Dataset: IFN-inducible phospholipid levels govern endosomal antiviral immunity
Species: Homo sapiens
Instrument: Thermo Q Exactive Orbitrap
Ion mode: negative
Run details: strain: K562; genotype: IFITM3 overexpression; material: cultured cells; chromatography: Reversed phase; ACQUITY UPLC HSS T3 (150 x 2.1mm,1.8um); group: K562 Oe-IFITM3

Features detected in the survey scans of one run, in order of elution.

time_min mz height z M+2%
12.06 718.336 1.5e4 - -
12.06 224.872 1.3e4 - -
12.06 222.875 1.2e4 - -
12.08 595.373 2.5e4 - -
12.08 760.383 2.1e4 - -
12.08 679.406 2.0e4 - -
12.08 778.599 1.4e4 - -
12.08 265.012 1.3e4 - -
12.08 236.097 1.3e4 - -
12.08 402.133 1.3e4 - -
12.08 520.353 1.1e4 - -
12.08 751.507 1.0e4 - -
12.08 187.134 9.5e3 - -
12.08 162.019 9.2e3 - -
12.08 934.732 8.1e3 - -
12.08 381.375 7.9e3 - -
12.08 477.345 7.8e3 - -
12.08 213.906 7.7e3 - -
12.08 155.071 7.6e3 - -
12.11 313.176 3.1e4 - -
12.11 299.150 3.0e4 - -
12.11 561.398 2.1e4 - -
12.11 883.586 1.5e4 - -
12.11 797.597 1.3e4 - -
12.11 824.550 1.2e4 - -
12.11 797.404 1.1e4 - -
12.11 892.685 1.0e4 - -
12.11 316.922 9.6e3 - -
12.11 289.947 8.3e3 - -
12.11 1474.987 7.1e3 - -
12.13 708.531 3.0e4 - -
12.13 176.083 1.6e4 - -
12.13 295.139 1.3e4 - -
12.13 782.572 1.2e4 - -
12.13 295.229 1.1e4 - -
12.13 254.222 9.5e3 - -
12.13 699.443 9.0e3 - -
12.13 537.324 8.9e3 - -
12.13 491.323 8.6e3 - -
12.13 1105.971 8.6e3 - -
12.15 494.361 2.1e4 - -
12.15 848.653 1.1e4 - -
12.15 701.347 9.9e3 - -
12.18 555.223 3.0e4 - -
12.18 762.512 1.5e4 - -
12.18 238.949 1.5e4 - -
12.18 342.200 1.1e4 - -
12.18 167.082 9.9e3 - -
12.18 717.574 8.8e3 - -
12.18 837.561 8.2e3 - -
12.20 153.103 3.1e4 - -
12.20 865.594 3.0e4 1 37
12.20 605.449 2.6e4 1 -
12.20 783.515 1.7e4 - -
12.20 190.099 1.7e4 - -
12.20 311.151 1.3e4 - -
12.20 325.166 1.0e4 - -
12.20 177.860 8.8e3 - -
12.22 831.663 3.1e4 1 -
12.22 240.161 2.3e4 - -
12.22 821.646 1.9e4 - -
12.22 596.375 1.3e4 - -
12.25 703.417 1.0e4 - -
12.25 437.109 8.3e3 - -
12.25 255.220 7.8e3 - -
12.27 619.464 1.4e4 - -
12.27 248.081 1.2e4 - -
12.27 519.178 7.4e3 - -
12.29 365.344 2.5e4 - -
12.29 567.393 1.7e4 - -
12.29 845.681 1.2e4 - -
12.29 467.110 8.9e3 - -
12.29 171.067 8.9e3 - -
12.29 173.082 8.1e3 - -
12.32 231.944 3.1e4 - -
12.32 637.592 2.3e4 - -
12.32 355.113 1.1e4 - -
12.32 563.401 1.1e4 - -
12.32 765.582 1.0e4 - -
12.32 241.923 8.0e3 - -
12.32 151.040 7.9e3 - -
12.34 323.170 2.5e4 - -
12.34 511.185 9.5e3 - -
12.34 487.133 8.6e3 - -
12.36 955.630 8.5e3 - -
12.39 733.554 2.3e4 1 -
12.39 324.157 8.6e3 - -
12.39 250.146 8.1e3 - -
12.41 1165.991 9.8e3 - -
12.41 1011.652 8.2e3 - -
12.41 972.634 8.0e3 - -
12.41 185.082 7.4e3 - -
12.43 279.165 1.0e4 - -
12.46 637.420 3.0e4 - -
12.46 795.599 2.0e4 - -
12.46 180.943 9.8e3 - -
12.48 760.623 1.5e4 1 -
12.48 1205.964 1.3e4 - -
12.48 1105.971 1.2e4 - -
12.48 533.408 1.2e4 - -
12.48 920.607 1.0e4 - -
12.48 954.623 8.9e3 - -
12.48 996.670 7.7e3 - -
12.48 938.635 7.4e3 - -
12.48 778.393 7.4e3 - -
12.50 653.503 2.8e4 1 -
12.50 808.630 8.8e3 - -
12.53 702.417 2.4e4 - -
12.53 178.098 2.3e4 - -
12.53 940.638 1.8e4 - -
12.53 224.933 1.4e4 - -
12.53 397.161 1.3e4 - -
12.53 299.160 1.2e4 - -
12.53 1479.989 9.6e3 - -
12.53 1014.681 9.4e3 - -
12.53 197.155 8.9e3 - -
12.55 744.563 1.7e4 - -
12.55 171.834 8.4e3 - -
12.55 474.340 7.9e3 - -
12.57 720.501 2.6e4 1 -
12.57 951.649 8.8e3 - -
12.57 213.906 7.8e3 - -
12.59 179.071 1.0e4 - -
12.59 479.485 9.7e3 - -
12.59 583.301 8.4e3 - -
12.59 167.082 8.1e3 - -
12.62 807.631 2.4e4 - -
12.62 204.925 1.2e4 - -
12.62 751.507 9.1e3 - -
12.62 701.346 8.5e3 - -
12.64 939.635 2.7e4 - -
12.64 764.583 1.9e4 - -
12.64 409.147 1.4e4 - -
12.64 643.379 1.2e4 - -
12.64 183.139 8.2e3 - -
12.64 208.950 7.0e3 - -
12.66 826.565 1.6e4 - -
12.66 519.392 1.4e4 - -
12.66 867.598 1.3e4 - -
12.66 938.706 8.7e3 - -
12.66 491.323 6.8e3 - -
12.69 738.512 1.4e4 - -
12.71 852.578 1.7e4 1 -
12.71 495.141 1.7e4 - -
12.71 203.033 9.6e3 - -
12.71 180.943 7.5e3 - -
12.73 790.542 1.7e4 - -
12.73 172.958 6.5e3 - -
12.76 824.620 3.1e4 - -
12.76 469.267 8.2e3 - -
12.76 385.142 7.7e3 - -
12.78 746.519 1.1e4 - -
12.78 705.502 7.3e3 - -
12.80 209.005 9.3e3 - -
12.80 1165.992 8.0e3 - -
12.83 412.122 1.6e4 - -
12.83 511.185 1.1e4 - -
12.83 158.886 1.0e4 - -
12.83 266.152 9.4e3 - -
12.83 537.325 9.0e3 - -
12.83 473.308 7.4e3 - -
12.85 797.514 1.1e4 - -
12.85 645.534 1.1e4 - -
12.85 651.343 9.0e3 - -
12.85 155.071 7.2e3 - -
12.87 764.559 2.2e4 1 -
12.87 578.216 1.1e4 - -
12.87 494.214 1.1e4 - -
12.87 254.222 9.8e3 - -
12.87 275.931 8.7e3 - -
12.87 187.134 7.9e3 - -
12.90 201.848 2.2e4 - -
12.90 332.272 1.1e4 - -
12.90 681.535 9.5e3 - -
12.90 527.292 8.2e3 - -
12.90 881.611 8.0e3 - -
12.92 706.639 2.7e4 - -
12.92 154.051 1.1e4 - -
12.92 682.594 9.8e3 - -
12.92 453.306 8.9e3 - -
12.92 699.443 8.6e3 - -
12.94 756.468 7.3e3 - -
12.97 674.399 9.3e3 - -
12.97 815.558 8.7e3 - -
12.97 178.966 8.5e3 - -
12.97 717.573 8.4e3 - -
12.99 776.549 2.3e4 1 -
12.99 808.630 1.1e4 - -
12.99 232.931 8.9e3 - -
12.99 938.706 7.8e3 - -
12.99 437.110 7.5e3 - -
13.01 790.563 1.1e4 - -
13.01 469.268 9.6e3 - -
13.03 714.511 1.7e4 - -
13.03 722.456 1.5e4 - -
13.03 176.826 1.4e4 - -
13.03 1105.970 1.2e4 - -
13.03 856.693 1.2e4 - -
13.03 455.252 9.3e3 - -
13.03 801.607 9.2e3 - -
